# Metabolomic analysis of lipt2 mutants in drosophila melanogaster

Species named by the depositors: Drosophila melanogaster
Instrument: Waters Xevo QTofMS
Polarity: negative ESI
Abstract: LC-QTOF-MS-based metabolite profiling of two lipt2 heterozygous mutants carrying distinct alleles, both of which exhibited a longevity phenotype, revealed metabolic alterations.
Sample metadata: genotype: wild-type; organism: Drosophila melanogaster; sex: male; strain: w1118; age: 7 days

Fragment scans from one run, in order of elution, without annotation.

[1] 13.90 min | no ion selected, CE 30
59.014 <24>
96.972 <11>
102.959 <11>
112.988 <14>
205.083 <13>
223.030 <100>
224.026 <32>
225.020 <10>
249.070 <14>
316.144 <19>

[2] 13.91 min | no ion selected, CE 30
59.014 <34>
91.025 <12>
96.971 <13>
112.987 <26>
223.031 <100>
224.032 <21>
225.037 <15>
249.077 <12>
316.145 <24>
329.232 <28>

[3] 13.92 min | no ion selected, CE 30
59.015 <48>
100.936 <13>
112.986 <39>
223.030 <100>
224.027 <14>
225.027 <12>
316.146 <37>
329.236 <88>
330.245 <12>
337.284 <16>

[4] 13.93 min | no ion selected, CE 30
59.013 <77>
96.969 <18>
99.007 <18>
100.936 <16>
112.986 <71>
195.141 <20>
223.028 <100>
239.128 <23>
329.236 <75>
337.288 <30>

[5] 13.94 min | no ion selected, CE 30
59.013 <100>
112.986 <90>
195.142 <32>
221.150 <50>
223.029 <76>
236.103 <32>
252.198 <32>
316.136 <24>
329.235 <67>
337.288 <38>

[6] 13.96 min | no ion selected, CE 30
59.016 <83>
112.983 <61>
128.035 <77>
220.147 <51>
221.155 <76>
222.163 <38>
223.027 <47>
236.108 <100>
293.181 <53>
329.235 <88>

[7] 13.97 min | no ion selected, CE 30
59.015 <56>
102.058 <37>
112.987 <56>
128.035 <61>
220.150 <37>
221.155 <100>
223.027 <39>
236.107 <99>
293.177 <39>
329.237 <88>

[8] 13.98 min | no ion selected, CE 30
59.016 <100>
102.056 <58>
112.986 <53>
128.033 <100>
171.144 <59>
198.152 <44>
221.158 <86>
236.107 <81>
293.185 <39>
329.236 <58>

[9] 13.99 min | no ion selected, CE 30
59.017 <100>
112.984 <88>
128.039 <38>
171.139 <65>
198.151 <51>
221.150 <35>
236.105 <47>
293.168 <48>
329.238 <82>
341.115 <41>

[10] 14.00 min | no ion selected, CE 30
59.013 <94>
100.939 <28>
112.981 <90>
128.037 <38>
157.132 <26>
171.139 <57>
198.152 <100>
221.153 <61>
223.023 <37>
329.228 <53>

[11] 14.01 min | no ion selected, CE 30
59.016 <78>
112.985 <100>
126.993 <30>
130.939 <27>
198.155 <30>
221.152 <27>
223.029 <27>
318.978 <27>
329.226 <30>
341.113 <37>

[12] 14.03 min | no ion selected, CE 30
59.015 <100>
78.960 <28>
96.971 <28>
102.955 <19>
112.990 <47>
129.976 <19>
141.018 <28>
157.128 <19>
318.985 <44>
329.222 <19>
